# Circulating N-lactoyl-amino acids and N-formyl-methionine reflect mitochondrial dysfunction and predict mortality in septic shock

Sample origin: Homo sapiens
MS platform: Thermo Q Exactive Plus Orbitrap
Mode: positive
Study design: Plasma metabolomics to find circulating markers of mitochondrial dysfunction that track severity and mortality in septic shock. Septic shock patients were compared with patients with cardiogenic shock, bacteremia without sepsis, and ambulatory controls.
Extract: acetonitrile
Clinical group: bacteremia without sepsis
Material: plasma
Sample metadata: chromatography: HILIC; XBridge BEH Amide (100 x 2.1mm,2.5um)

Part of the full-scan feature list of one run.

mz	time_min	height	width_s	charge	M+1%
72.044	1.42	1.5e6	6	-	-
81.070	1.44	1.5e6	5	-	-
346.122	1.46	2.5e8	3	1	18
151.099	1.46	3.8e6	5	-	-
86.949	1.46	2.2e6	6	-	-
149.071	1.46	2.0e6	3	-	-
168.102	1.46	1.9e6	3	-	-
180.048	1.46	1.7e6	3	-	-
273.054	1.46	1.6e6	5	-	-
136.076	1.46	1.5e6	5	-	-
806.569	1.48	2.9e7	6	1	54
794.605	1.48	1.3e7	6	1	48
766.574	1.48	1.1e7	6	1	48
834.600	1.48	8.9e6	6	1	47
792.589	1.48	5.9e6	5	1	52
836.615	1.48	4.9e6	6	1	56
262.038	1.48	3.8e6	6	1	10
832.584	1.48	3.8e6	5	1	52
818.605	1.48	1.9e6	5	1	62
820.620	1.48	1.6e6	6	1	47
790.574	1.48	1.5e6	5	1	60
89.617	1.48	1.4e6	5	-	-
279.065	1.48	1.4e6	6	-	-
782.570	1.50	1.5e8	6	1	50
810.600	1.50	5.1e7	7	1	53
808.584	1.50	4.3e7	6	1	50
780.553	1.50	1.4e7	6	1	48
86.950	1.50	8.8e6	5	-	-
768.589	1.50	8.0e6	6	1	47
87.062	1.50	4.1e6	5	-	-
796.584	1.50	2.6e6	6	1	49
90.065	1.50	2.4e6	7	-	-
87.286	1.50	2.0e6	5	-	-
784.584	1.52	9.6e7	6	1	45
87.174	1.52	4.6e6	5	-	-
538.131	1.52	2.5e6	6	1	23
742.574	1.52	2.2e6	7	1	42
87.510	1.52	1.7e6	3	-	-
84.619	1.52	1.3e6	5	-	-
307.111	1.54	3.9e8	7	1	13
758.570	1.54	3.3e8	8	1	46
786.600	1.54	8.2e7	9	1	45
84.284	1.54	2.0e7	6	-	-
756.553	1.54	1.9e7	8	1	49
772.584	1.54	5.3e6	9	1	52
84.507	1.54	4.2e6	3	1	3
87.398	1.54	4.1e6	7	-	-
184.073	1.54	2.6e6	11	1	5
238.079	1.54	2.2e6	7	1	17
220.068	1.54	1.8e6	7	1	16
744.589	1.54	1.6e6	9	1	60
770.567	1.54	1.6e6	8	1	48
760.583	1.56	1.2e8	9	1	41
732.553	1.56	2.5e7	7	1	44
730.538	1.56	4.6e6	8	1	58
744.553	1.56	4.5e6	9	1	42
84.282	1.56	3.4e6	6	-	-
746.568	1.56	2.6e6	9	1	66
84.619	1.56	2.5e6	7	-	-
768.553	1.56	2.2e6	9	1	43
740.523	1.56	1.3e6	7	1	49
746.605	1.58	1.5e6	9	1	49
195.088	1.60	7.4e6	7	1	8
706.537	1.60	1.9e6	7	1	38
716.523	1.60	1.4e6	7	1	53
214.090	1.62	1.6e7	7	1	9
403.361	1.62	1.4e7	3	1	25
701.559	1.62	1.4e7	6	1	41
703.574	1.62	1.3e7	6	1	44
362.117	1.62	4.7e6	7	-	-
675.543	1.62	3.5e6	5	1	39
151.099	1.62	3.3e6	9	1	7
729.590	1.62	2.8e6	5	1	43
466.298	1.62	2.6e6	6	1	27
581.292	1.62	2.1e6	6	-	-
426.358	1.62	2.0e6	3	1	27
811.666	1.62	2.0e6	7	1	46
774.563	1.62	1.3e6	5	1	42
381.367	1.64	2.0e7	6	1	21
84.284	1.64	6.7e6	6	-	-
500.304	1.64	1.6e6	7	1	28
114.091	1.64	1.5e6	7	-	-
522.355	1.69	1.4e7	5	1	29
524.371	1.69	8.4e6	6	1	30
544.339	1.69	2.3e6	5	1	32
496.340	1.71	4.1e7	5	1	27
520.340	1.71	1.1e7	5	1	29
416.316	1.73	3.3e7	6	1	29
494.324	1.73	1.8e6	5	1	25
249.097	1.79	1.4e6	17	1	13
381.367	1.85	5.6e6	8	1	21
181.072	1.87	2.9e6	12	1	7
245.070	1.89	2.2e7	12	1	9
278.211	1.89	2.0e7	14	1	19
207.059	1.91	5.2e7	17	1	11
100.076	1.91	7.5e6	12	1	6
118.086	1.93	1.2e7	12	1	6
300.202	1.95	1.6e6	16	1	16
225.069	1.97	4.2e6	17	1	10
223.054	1.97	1.7e6	23	1	8
388.254	2.01	1.5e7	17	1	19
432.280	2.01	1.2e7	18	1	19
344.228	2.01	9.1e6	17	1	15
185.129	2.07	2.9e7	13	1	10
476.306	2.07	5.6e6	19	1	22
243.055	2.07	3.9e6	39	1	8
126.091	2.07	2.1e6	13	1	8
520.337	2.09	2.7e6	31	1	25
522.356	2.19	2.5e6	25	-	-
428.069	2.19	2.4e6	22	1	17
169.097	2.19	2.3e6	7	-	-
524.371	2.19	1.7e6	29	1	30
153.066	2.27	1.4e7	14	1	8
169.097	2.27	2.4e6	12	-	-
496.340	2.29	1.0e7	25	1	27
316.248	2.29	1.9e6	30	1	19
183.113	2.33	3.5e6	12	1	10
241.093	2.33	1.8e6	13	1	9
116.071	2.33	1.3e6	11	1	6
314.232	2.41	4.0e6	25	1	18
160.097	2.41	2.9e6	10	1	8
448.306	2.41	2.5e6	26	1	29
264.196	2.43	6.8e7	13	1	17
246.185	2.43	1.5e6	13	1	15
574.315	2.53	1.4e6	8	1	30
121.072	2.59	4.8e6	10	1	2
172.040	2.65	2.0e6	8	1	6
150.058	2.65	1.7e6	11	-	-
86.060	2.65	1.7e6	10	1	5
116.071	2.73	4.0e6	11	1	6
310.201	2.75	6.3e6	23	1	18
128.082	2.77	1.3e6	11	1	6
146.081	2.79	2.9e6	10	1	7
291.236	2.83	1.6e7	22	1	16
288.217	2.83	4.5e6	22	1	16
432.311	2.93	1.3e7	31	1	29
414.300	2.93	9.2e6	31	1	28
180.065	2.93	1.5e6	22	1	10
450.321	2.95	1.6e7	22	1	29
472.303	2.97	5.2e6	21	1	29
921.617	2.97	1.6e6	17	1	59
488.277	2.97	1.3e6	22	1	30
151.061	2.99	3.4e6	12	1	6
283.104	2.99	1.6e6	12	1	12
294.206	3.05	3.4e6	8	1	17
250.180	3.12	5.1e6	8	1	16
159.028	3.12	2.8e6	5	1	4
137.046	3.16	1.9e7	7	1	5
188.071	3.16	1.9e6	11	1	11
286.201	3.18	2.0e7	13	1	16
247.144	3.18	1.5e7	11	1	15
250.104	3.19	5.4e6	6	1	10
563.380	3.19	4.5e6	9	1	34
113.035	3.19	1.7e6	7	-	-
136.048	3.21	3.4e6	8	1	6
370.172	3.21	1.7e6	7	1	12
114.080	3.23	1.4e6	9	-	-
227.125	3.25	1.4e8	10	1	8
228.122	3.25	3.3e6	8	-	-
114.066	3.27	9.9e8	12	1	0
115.069	3.27	4.5e7	12	1	2
115.063	3.27	1.1e7	12	1	5
166.072	3.29	2.8e6	5	-	-
114.025	3.31	1.8e6	10	-	-
114.052	3.31	1.4e6	8	-	-
114.108	3.33	1.5e6	13	-	-
114.026	3.33	1.4e6	12	-	-
166.072	3.35	4.9e6	8	1	6
114.071	3.37	3.1e6	14	-	-
312.130	3.41	1.5e6	10	1	12
260.186	3.43	4.6e6	10	1	14
247.092	3.43	3.4e6	8	1	10
115.050	3.43	2.7e6	8	1	4
271.092	3.49	2.7e6	9	1	13
181.053	3.57	6.4e6	8	1	7
330.227	3.57	4.2e6	10	1	18
112.051	3.59	1.7e6	6	1	4
338.050	3.61	2.8e6	22	-	-
91.054	3.63	1.7e6	10	-	-
84.044	3.63	1.5e6	10	-	-
340.047	3.65	2.4e6	20	-	-
336.053	3.65	1.5e6	20	-	-
226.094	3.67	9.4e7	9	1	9
152.057	3.67	3.3e7	9	1	5
713.067	3.67	5.7e6	22	1	10
711.070	3.67	4.5e6	23	1	13
100.051	3.67	2.5e6	9	1	3
717.061	3.67	2.4e6	18	1	7
709.073	3.67	2.2e6	23	1	11
446.053	3.67	1.9e6	17	-	-
227.091	3.67	1.6e6	9	-	-
444.056	3.67	1.4e6	17	-	-
243.134	3.67	1.3e6	9	1	15
265.118	3.69	5.4e8	5	1	14
414.300	3.69	7.4e7	5	1	29
130.050	3.69	5.4e7	5	1	6
248.092	3.69	1.3e7	5	1	14
91.054	3.69	1.3e7	3	1	8
84.044	3.69	1.2e7	3	1	5
449.337	3.69	8.5e6	5	1	30
